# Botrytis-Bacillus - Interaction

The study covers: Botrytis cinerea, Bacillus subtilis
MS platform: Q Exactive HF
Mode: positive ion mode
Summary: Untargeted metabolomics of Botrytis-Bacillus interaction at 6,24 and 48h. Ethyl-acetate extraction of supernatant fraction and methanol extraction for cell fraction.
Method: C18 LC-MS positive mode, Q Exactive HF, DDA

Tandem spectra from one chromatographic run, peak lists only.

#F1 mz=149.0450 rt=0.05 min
mz,intensity
62.890,110
73.048,492
75.027,241
91.058,999
93.037,566
115.970,283
116.966,156
121.029,311
121.039,112
131.033,97
149.045,670

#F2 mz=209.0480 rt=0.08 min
mz,intensity
185.928,233
203.938,999

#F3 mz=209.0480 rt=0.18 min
mz,intensity
94.076,139
105.975,167
116.956,148
203.939,999

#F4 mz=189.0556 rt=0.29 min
mz,intensity
56.965,345
67.016,27
81.034,33
83.049,34
91.054,37
97.065,25
98.976,422
105.070,32
111.044,33
116.986,450
123.042,34
125.057,830
131.001,34
133.065,35
134.997,322
145.029,28
147.033,121
153.007,42
161.107,29
165.043,141
168.056,39
189.055,999

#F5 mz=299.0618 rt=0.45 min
mz,intensity
70.076,44
125.062,44
189.007,69
207.018,130
221.992,127
222.019,103
281.052,50
283.030,198
285.028,127
299.062,999

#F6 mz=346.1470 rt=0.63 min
mz,intensity
74.097,49
118.079,45
250.145,52
316.136,999
346.146,115

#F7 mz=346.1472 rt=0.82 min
mz,intensity
89.142,34
144.776,36
174.733,32
220.587,178
316.136,999
346.144,127

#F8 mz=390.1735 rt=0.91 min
mz,intensity
108.032,52
112.125,56
358.147,932
390.173,999

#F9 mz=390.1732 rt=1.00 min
mz,intensity
100.863,47
145.908,49
358.147,999
372.163,58
390.173,962

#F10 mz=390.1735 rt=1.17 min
mz,intensity
219.981,231
220.007,128
305.798,48
358.147,999
390.173,716

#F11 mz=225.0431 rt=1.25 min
mz,intensity
71.049,56
84.081,94
86.061,127
86.097,82
92.039,50
111.045,174
147.080,89
197.128,66
207.066,63
225.043,999

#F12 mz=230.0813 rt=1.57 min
mz,intensity
91.055,87
184.076,69
184.096,55
188.070,72
202.086,50
212.070,153
212.107,130
221.848,45
221.879,123
230.081,999

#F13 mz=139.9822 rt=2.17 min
mz,intensity
74.097,31
80.946,237
95.049,42
98.956,71
116.966,999
139.982,482

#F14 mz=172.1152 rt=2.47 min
mz,intensity
61.011,100
72.045,30
75.027,462
79.021,143
93.037,999
95.016,48
103.057,33
107.053,68
121.068,880
139.078,44
144.082,83
149.099,207
172.113,42

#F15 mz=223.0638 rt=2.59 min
mz,intensity
73.047,335
91.058,395
102.890,141
109.066,207
120.081,171
121.085,321
163.123,152
177.055,160
177.091,332
177.139,279
197.843,151
205.133,431
207.032,295
209.012,180
223.063,999

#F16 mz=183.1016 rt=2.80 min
mz,intensity
55.055,103
67.055,255
79.055,79
81.070,161
91.055,47
93.070,143
95.050,212
95.086,999
109.065,98
109.101,101
113.964,108
119.086,177
121.101,46
123.081,544
131.975,66
137.096,209
141.018,164
147.081,100
153.069,60
155.085,281
155.975,63
165.091,134

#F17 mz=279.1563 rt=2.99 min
mz,intensity
86.097,29
178.183,27
217.156,248
233.136,33
279.156,999

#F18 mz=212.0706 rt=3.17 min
mz,intensity
129.070,183
156.081,999
184.076,334
212.070,131

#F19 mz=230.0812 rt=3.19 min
mz,intensity
129.070,103
156.081,999
184.076,568
212.070,287

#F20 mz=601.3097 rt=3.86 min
mz,intensity
82.074,31
113.935,36
121.887,39
124.849,37
219.089,278
233.273,35
303.326,55
396.293,33
432.194,37
439.252,52
450.209,241
509.245,404
541.801,36
542.272,607
601.310,999

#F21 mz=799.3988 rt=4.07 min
mz,intensity
185.042,32
196.095,52
201.038,34
303.326,53
316.138,60
358.147,51
414.225,35
476.224,64
482.237,68
484.218,105
502.241,116
530.274,41
548.284,35
556.289,55
558.270,41
574.296,128
576.276,212
618.291,98
637.344,65
707.336,146
781.388,92
799.399,999

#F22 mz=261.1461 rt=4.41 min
mz,intensity
54.998,60
70.065,83
91.055,72
99.949,55
131.049,67
136.075,61
143.086,64
183.065,173
200.896,65
261.145,999

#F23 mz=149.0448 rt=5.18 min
mz,intensity
73.047,528
75.027,302
91.058,999
93.037,584
93.070,211
121.029,656
130.848,146
149.045,554

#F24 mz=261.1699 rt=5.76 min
mz,intensity
151.024,209
153.003,114
155.019,219
156.998,66
167.055,166
169.035,888
171.014,650
179.055,121
181.071,141
183.050,192
195.087,280
197.066,999
199.045,480
207.087,104
209.102,241
223.118,497
225.097,877
227.076,261
235.118,52
237.134,218
251.149,636
253.128,368

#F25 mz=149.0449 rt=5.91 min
mz,intensity
65.039,220
73.047,177
91.058,646
93.037,107
121.029,999
121.040,314
149.045,294

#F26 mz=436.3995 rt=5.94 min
mz,intensity
53.161,42
53.709,43
57.071,114
74.097,999
88.467,53
93.709,49
125.216,49
152.288,54
219.651,298
219.677,81
314.836,62

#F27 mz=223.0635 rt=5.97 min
mz,intensity
63.014,503
91.058,629
135.035,581
135.882,504
223.064,999

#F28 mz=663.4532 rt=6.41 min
mz,intensity
55.028,37
57.071,236
303.337,104
327.078,386
383.141,505
439.204,561
495.266,999
551.329,389
607.388,123
663.457,43

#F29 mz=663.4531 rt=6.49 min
mz,intensity
57.071,211
251.046,33
327.078,360
383.140,448
439.203,603
495.265,999
551.328,352
607.391,91

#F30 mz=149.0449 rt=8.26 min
mz,intensity
72.938,165
73.047,540
75.027,242
88.960,154
91.058,999
93.037,568
104.935,141
116.972,224
117.889,135
121.028,578
149.044,422

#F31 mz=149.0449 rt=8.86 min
mz,intensity
65.039,103
73.047,419
75.027,293
91.058,999
93.037,391
107.906,316
115.970,324
116.966,189
121.029,353
121.039,104
125.917,118
138.986,179
149.045,459

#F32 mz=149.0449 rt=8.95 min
mz,intensity
65.039,141
73.047,506
75.027,285
91.058,999
93.037,460
107.907,318
115.970,259
116.966,230
121.029,317
121.039,147
138.986,109
143.927,126
143.977,125
149.044,474

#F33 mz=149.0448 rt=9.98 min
mz,intensity
73.047,462
75.027,275
91.058,999
93.037,632
110.045,98
115.970,211
116.966,148
121.029,272
121.039,122
131.032,106
143.927,111
149.044,667
